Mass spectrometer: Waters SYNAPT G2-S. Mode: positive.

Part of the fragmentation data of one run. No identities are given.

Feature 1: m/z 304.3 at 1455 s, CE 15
Mass      height %
59.9      18
80.6      13
80.8      37
86.3      19
91.1      91
102.6     11
138.9     14
171.7     26
172.3     9
191.0     11
212.2     13
212.2     100
213.2     23
237.0     13
240.8     13
245.2     11
251.1     9
261.0     9
263.5     9
289.9     10
296.3     16
304.3     85
304.3     60
304.6     13

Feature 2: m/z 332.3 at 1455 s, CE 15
Mass      height %
80.1      1
91.1      25
127.0     1
138.9     4
142.0     3
149.1     1
191.0     1
207.0     1
240.3     57
241.3     15
261.1     3
332.3     100

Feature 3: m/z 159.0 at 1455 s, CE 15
Mass      height %
92.5      83
113.0     100
113.0     32

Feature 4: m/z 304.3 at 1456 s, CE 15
Mass      height %
91.1      13
128.1     37
133.1     6
160.3     22
212.2     75
213.2     5
227.6     9
244.1     7
302.4     8
304.3     100

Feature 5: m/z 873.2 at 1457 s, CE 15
Mass      height %
50.2      45
68.8      46
72.5      51
92.4      63
112.5     53
160.8     45
182.2     42
193.0     46
220.8     41
246.1     43
295.3     44
302.0     49
302.2     43
311.3     41
319.1     43
327.0     69
379.9     54
401.2     48
448.5     44
451.0     43
465.6     45
505.9     40
514.3     100
578.1     47
582.9     48
602.6     46
626.3     40
627.3     54
629.2     58
631.3     47
674.2     47
688.9     47
733.9     49
772.3     46
828.2     59
836.0     52

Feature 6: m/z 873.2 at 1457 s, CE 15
Mass      height %
60.8      89
91.6      70
98.2      38
137.8     37
228.9     100
283.8     57
337.5     50
342.0     40
349.5     69
354.6     47
402.7     42
445.6     35
464.6     48
465.4     42
467.1     47
471.5     86
476.1     40
517.8     36
526.0     62
579.0     40
601.4     37
615.4     58
659.0     44
666.5     57
670.3     36
691.4     41
694.5     34
694.7     40
725.7     38
727.7     50
824.6     48
831.4     42
834.8     63
840.5     51
863.4     37
872.9     60

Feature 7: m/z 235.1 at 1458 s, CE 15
Mass      height %
53.5      45
55.1      51
57.7      50
59.1      32
62.9      29
63.6      60
64.3      71
67.1      57
71.9      41
77.2      70
77.8      51
80.8      59
81.4      69
84.7      45
101.0     33
105.9     34
110.8     52
113.3     100
113.9     40
117.0     43
130.0     44
155.6     45
156.1     30
163.9     55
176.4     49
182.0     41
184.1     46
185.7     61
189.4     72
196.8     36
202.9     37
203.0     33
224.8     53
230.1     31
235.1     57
235.2     45

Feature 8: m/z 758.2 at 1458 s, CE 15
Mass      height %
73.0      8
74.0      4
102.1     4
147.1     24
149.0     5
207.0     18
221.1     20
222.1     7
222.1     4
265.0     7
267.0     4
278.8     4
281.0     100
282.0     4
282.0     17
283.0     6
283.0     4
327.0     8
327.0     7
330.9     4
341.0     19
341.0     26
342.0     7
342.0     4
343.0     3
355.1     15
356.1     7
383.9     5
415.0     16
415.0     4
429.1     14
431.1     8
503.1     4
504.1     4
505.1     3
758.2     23

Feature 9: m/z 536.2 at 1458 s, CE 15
Mass      height %
58.0      6
73.0      10
74.0      4
147.1     19
207.0     12
221.1     3
222.1     6
231.2     3
264.3     4
265.0     14
265.0     4
267.0     5
281.0     100
282.0     35
283.0     10
327.0     32
327.0     6
328.0     8
329.0     13
340.3     7
341.0     7
342.0     3
352.1     4
394.4     6
408.7     3
415.0     17
415.0     4
415.3     5
416.0     8
417.0     9
503.1     8
504.1     10
505.1     7
506.1     3
519.1     5
536.2     8

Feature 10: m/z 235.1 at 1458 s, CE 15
Mass      height %
50.6      29
63.0      46
76.9      100
96.2      33
110.4     44
138.9     69
150.4     50
170.7     54
230.8     54

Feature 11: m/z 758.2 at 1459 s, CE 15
Mass      height %
73.0      8
147.1     19
207.0     25
208.0     4
209.0     5
220.9     5
221.1     37
222.1     4
223.1     5
265.0     5
267.0     16
281.0     100
282.0     32
283.0     17
325.0     4
326.0     7
327.0     14
328.0     4
341.0     49
342.0     15
343.0     5
355.1     25
356.1     5
369.1     4
415.0     11
416.0     5
417.0     5
429.1     15
430.1     9
431.1     5
503.1     15
503.1     6
504.1     10
505.1     6
505.1     4
758.2     29

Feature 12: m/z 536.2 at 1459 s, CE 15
Mass      height %
73.0      5
147.1     51
149.0     19
149.1     3
207.0     14
221.1     10
223.1     4
225.0     6
237.1     3
255.0     3
265.0     12
266.0     12
281.0     100
282.0     24
282.0     9
282.7     4
283.0     6
283.1     6
300.1     3
312.0     7
322.7     3
327.0     25
328.0     9
328.0     3
341.0     4
341.0     3
342.0     3
343.0     4
344.0     7
415.0     4
416.0     11
417.0     5
503.1     7
503.1     3
504.1     4
523.4     6

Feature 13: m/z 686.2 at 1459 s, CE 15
Mass      height %
70.1      23
147.1     74
203.7     24
207.0     23
221.1     54
222.1     24
223.1     24
231.2     34
237.9     24
267.0     45
269.0     22
282.0     27
296.6     23
328.0     22
341.0     100
342.0     58
342.0     44
343.0     78
344.0     30
355.1     56
356.1     63
357.1     35
357.1     35
376.9     26
415.9     28
429.1     75
430.1     83
431.1     55
432.1     34
447.9     24
558.7     22
575.7     24
626.4     30
647.9     22
650.3     29
686.2     90

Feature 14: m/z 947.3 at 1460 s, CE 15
Mass      height %
81.1      71
168.5     53
177.6     40
253.0     39
253.0     47
269.2     55
288.4     45
333.1     42
341.0     39
380.8     43
382.0     58
414.7     60
436.9     49
481.6     42
541.1     47
589.5     40
595.4     43
597.1     39
616.6     61
624.7     57
627.0     39
644.6     83
645.0     64
671.9     43
675.8     60
695.8     81
730.0     53
732.0     88
766.5     100
767.1     40
780.2     40
804.4     56
810.8     61
862.7     40
863.9     44
947.3     65

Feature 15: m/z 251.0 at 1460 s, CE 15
Mass      height %
65.4      31
83.5      100
88.8      40
112.1     55
123.0     79
149.0     23
168.1     60
188.3     47
193.6     27

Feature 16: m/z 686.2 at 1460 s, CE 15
Mass      height %
73.0      46
136.1     13
147.1     37
148.1     12
166.9     9
207.0     16
221.1     47
222.1     16
267.0     25
269.0     35
281.0     12
282.0     9
283.4     9
315.5     9
325.0     9
327.0     15
341.0     100
342.0     26
343.0     85
344.0     9
355.1     18
356.1     14
356.1     15
357.1     21
401.0     12
429.1     22
429.1     11
430.1     43
431.1     50
432.1     24
447.1     9
491.0     15
539.2     20
557.8     9
686.2     12
686.2     41

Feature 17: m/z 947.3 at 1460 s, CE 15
Mass      height %
106.6     100
147.3     48
149.4     32
159.5     31
200.0     22
206.8     36
227.2     22
242.5     37
250.8     21
255.2     30
256.9     35
312.5     42
324.7     31
327.8     35
333.6     27
351.2     16
356.4     55
360.4     30
363.1     30
389.1     21
409.7     24
425.7     20
442.2     16
493.8     23
498.1     44
512.1     22
551.6     21
561.0     51
564.0     25
618.6     24
627.7     36
720.1     37
798.6     19
939.1     22
947.3     28
947.3     33

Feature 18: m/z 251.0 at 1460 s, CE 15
Mass      height %
72.1      52
109.5     48
187.0     69
198.1     48
236.1     100

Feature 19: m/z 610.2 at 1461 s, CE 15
Mass      height %
73.0      12
147.1     22
148.1     4
149.1     4
193.1     3
207.0     4
221.1     55
222.1     9
223.1     5
249.0     6
251.0     7
265.0     4
267.0     76
268.0     14
269.0     4
281.0     56
282.0     7
282.1     5
283.0     8
327.0     20
355.1     100
355.5     5
356.1     46
357.1     26
358.1     4
366.3     5
401.0     33
402.0     6
415.0     5
415.0     5
416.0     6
454.7     5
469.1     4
595.7     3
610.2     8
610.2     11

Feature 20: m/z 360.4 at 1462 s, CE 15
Mass      height %
57.4      3
85.1      2
91.1      21
91.3      3
92.1      6
151.1     2
168.9     4
178.2     3
197.6     2
217.8     2
240.4     2
243.1     5
252.7     4
253.0     3
256.3     3
268.3     41
269.3     4
269.3     5
289.3     2
323.4     2
327.0     2
360.2     2
360.4     100
360.6     2

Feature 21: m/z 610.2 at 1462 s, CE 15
Mass      height %
73.0      12
147.1     6
149.0     2
160.8     3
207.0     4
221.1     8
221.1     47
222.1     5
223.1     3
251.0     3
265.0     5
267.0     42
268.0     8
269.0     11
281.0     36
282.0     14
283.0     2
285.0     2
327.0     3
327.7     3
355.1     100
356.1     26
357.1     16
357.1     3
358.1     5
387.9     3
401.0     19
402.0     9
403.0     5
415.0     3
416.0     2
488.4     2
579.1     2
610.2     3
610.2     9
610.2     2

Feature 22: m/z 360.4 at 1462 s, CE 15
Mass      height %
91.1      21
91.1      2
120.1     3
190.2     2
226.9     3
232.6     1
240.2     4
251.1     2
257.0     1
268.3     28
268.3     20
268.3     1
268.8     3
269.3     12
269.3     2
269.9     2
281.1     2
282.9     1
298.8     1
301.8     2
308.5     4
313.3     2
318.3     2
360.2     3
360.4     100
360.7     1

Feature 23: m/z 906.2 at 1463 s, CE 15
Mass      height %
96.6      10
129.3     14
132.3     10
140.8     9
147.1     30
184.5     10
207.0     26
221.1     65
222.1     10
227.9     9
267.0     27
281.0     75
282.0     17
295.1     14
311.5     11
341.0     100
342.0     12
355.1     90
356.1     24
357.1     15
371.9     9
376.8     12
429.1     60
430.1     15
431.1     12
523.7     10
608.6     11
625.9     21
691.9     10
705.4     10
805.6     12
830.9     10
856.5     15
875.1     11
878.9     9
906.2     45

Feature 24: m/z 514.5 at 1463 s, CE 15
Mass      height %
55.6      3
58.1      7
59.1      3
65.0      3
118.8     6
178.6     3
226.2     3
240.3     6
240.3     18
241.3     4
241.3     4
254.0     4
259.0     6
272.4     4
303.2     3
303.9     3
319.4     3
326.3     3
344.8     3
346.5     4
352.9     3
381.4     3
404.5     5
419.3     5
422.5     19
422.5     7
423.5     9
423.6     3
424.5     4
443.2     3
452.0     10
459.2     3
486.7     6
496.4     3
509.4     4
514.5     100

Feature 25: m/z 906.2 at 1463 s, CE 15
Mass      height %
147.1     33
148.1     16
149.0     17
207.0     63
208.0     15
221.0     10
221.1     100
222.1     19
265.0     11
267.0     41
281.0     66
283.0     27
341.0     94
342.0     28
343.0     13
344.0     20
355.1     59
355.1     35
356.1     41
357.1     12
397.3     10
415.0     12
417.0     12
429.1     74
430.1     14
430.1     26
431.1     13
475.0     15
563.3     10
577.1     11
676.1     10
711.4     17
768.4     11
785.4     10
835.6     15
906.2     73

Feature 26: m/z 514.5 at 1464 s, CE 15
Mass      height %
65.1      3
91.1      4
110.0     2
190.4     3
222.4     4
226.2     9
240.1     4
240.3     12
240.3     12
241.3     2
256.0     2
268.3     12
318.5     5
379.7     2
396.0     3
406.0     2
422.5     10
422.5     35
423.5     6
424.2     3
424.5     2
425.5     4
480.1     4
514.5     100
514.8     2
514.9     2

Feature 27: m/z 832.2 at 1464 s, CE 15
Mass      height %
51.6      10
68.7      9
73.0      22
85.5      9
147.1     20
201.8     8
207.0     20
207.7     10
221.1     48
222.1     11
267.0     39
275.6     9
281.0     63
282.0     26
283.0     10
327.0     18
341.0     15
341.0     11
342.0     9
355.1     100
356.1     71
357.1     45
381.1     17
415.0     9
423.2     10
429.1     17
430.1     13
475.8     9
536.8     9
582.9     9
589.6     9
659.3     14
664.5     9
688.2     13
758.0     9
832.2     42

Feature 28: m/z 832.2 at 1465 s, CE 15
Mass      height %
64.1      5
73.0      8
147.1     23
149.0     6
164.2     5
207.0     13
221.1     5
221.1     27
222.1     8
267.0     35
281.0     77
282.0     33
283.0     19
326.0     7
327.0     9
341.0     12
343.0     6
355.1     100
356.1     4
356.1     20
356.1     9
357.1     17
401.0     8
415.0     15
416.0     5
429.1     16
443.1     4
503.1     9
523.6     5
675.5     20
679.3     5
691.0     5
703.2     4
749.5     5
805.6     6
832.2     18

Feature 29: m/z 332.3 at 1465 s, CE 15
Mass      height %
79.2      3
84.1      2
86.8      2
87.9      2
91.1      21
97.4      2
105.8     2
106.9     2
121.3     2
121.9     2
125.2     2
140.4     2
153.1     2
154.2     2
156.1     2
156.5     2
157.0     2
167.8     2
180.0     2
180.9     2
187.3     2
218.4     2
226.4     3
232.7     3
235.8     2
239.6     2
240.3     47
241.3     14
242.3     2
245.1     2
251.0     2
251.3     2
257.3     2
257.4     2
299.8     2
332.3     100

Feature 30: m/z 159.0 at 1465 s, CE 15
Mass      height %
61.0      65
70.3      61
73.3      89
90.8      100
102.3     61
107.1     89
113.0     96
126.1     77

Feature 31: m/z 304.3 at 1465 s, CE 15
Mass      height %
58.1      2
58.1      9
65.6      6
72.6      5
81.0      7
91.1      25
92.1      5
101.3     17
114.1     3
139.0     5
157.6     4
200.4     6
205.0     4
205.0     7
206.7     12
212.2     35
212.2     19
213.2     4
214.2     4
218.4     3
235.2     7
242.2     8
256.0     7
265.0     3
271.1     3
273.5     7
294.3     3
304.3     100

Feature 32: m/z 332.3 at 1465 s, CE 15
Mass      height %
91.1      19
189.1     2
219.0     2
240.3     66
241.3     3
241.3     4
332.3     100

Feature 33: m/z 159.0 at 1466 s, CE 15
Mass      height %
72.6      36
82.9      25
103.0     42
122.1     56
131.0     42
141.0     100

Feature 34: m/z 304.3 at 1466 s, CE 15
Mass      height %
58.5      4
76.1      6
86.2      3
91.1      41
139.3     11
144.1     4
155.1     5
170.3     5
180.9     3
192.0     4
212.2     26
212.2     39
213.2     8
235.1     6
263.1     4
304.3     29
304.3     100

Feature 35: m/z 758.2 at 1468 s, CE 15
Mass      height %
73.0      11
96.2      5
147.1     24
207.0     8
221.1     32
267.0     11
281.0     100
282.0     28
283.0     14
295.1     5
319.7     4
327.0     15
327.0     4
328.0     6
341.0     33
342.0     13
343.0     11
346.9     4
355.1     13
356.1     4
407.6     8
415.0     9
416.0     6
429.1     19
430.1     6
439.5     5
503.1     21
503.1     5
504.1     4
505.1     8
570.1     4
677.6     4
728.6     4
739.7     4
758.2     20
758.2     22

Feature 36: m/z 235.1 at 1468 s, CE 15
Mass      height %
52.0      30
73.1      29
79.5      25
99.0      48
116.4     91
122.9     78
131.1     39
154.0     25
193.6     45
204.1     29
217.7     34
218.7     100
227.2     52
235.1     30
235.5     27

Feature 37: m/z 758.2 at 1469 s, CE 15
Mass      height %
147.1     27
148.1     3
172.8     3
207.0     27
208.0     8
221.1     23
222.1     10
222.9     3
265.0     4
267.0     8
281.0     100
282.0     14
283.0     23
327.0     12
327.0     9
328.0     8
341.0     38
342.0     8
343.0     9
355.1     12
356.1     4
356.1     6
385.0     3
401.0     4
415.0     16
416.0     6
417.0     6
429.1     15
430.1     4
430.1     4
503.1     3
503.1     11
504.1     6
505.1     3
627.4     3
758.2     40

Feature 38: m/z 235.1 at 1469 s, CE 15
Mass      height %
64.9      100
109.3     89
111.7     53
145.3     45
193.0     100

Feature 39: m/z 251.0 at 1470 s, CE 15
Mass      height %
51.8      50
51.9      42
59.1      37
64.5      47
66.5      80
68.7      63
68.9      67
74.0      40
77.8      57
94.4      55
108.9     45
114.0     40
116.3     100
118.1     38
121.2     52
126.9     63
128.6     53
130.2     65
136.2     49
139.0     64
141.0     53
155.1     39
155.6     77
157.0     39
157.2     48
161.3     53
162.9     42
168.0     41
171.3     80
172.0     71
178.1     50
195.1     42
197.7     55
220.6     50
239.1     51
241.9     41

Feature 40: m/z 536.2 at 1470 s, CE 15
Mass      height %
73.0      10
147.1     18
147.1     4
149.0     6
149.2     3
175.6     3
221.1     11
222.1     5
223.1     4
238.1     3
244.1     5
249.0     6
250.0     4
265.0     5
265.0     11
267.0     5
271.7     4
279.4     3
281.0     100
282.0     27
283.0     6
283.0     8
283.7     5
327.0     25
328.0     5
329.0     14
341.0     16
371.3     8
385.3     4
389.0     7
415.0     11
416.0     8
468.9     5
487.7     4
503.1     4
504.1     4
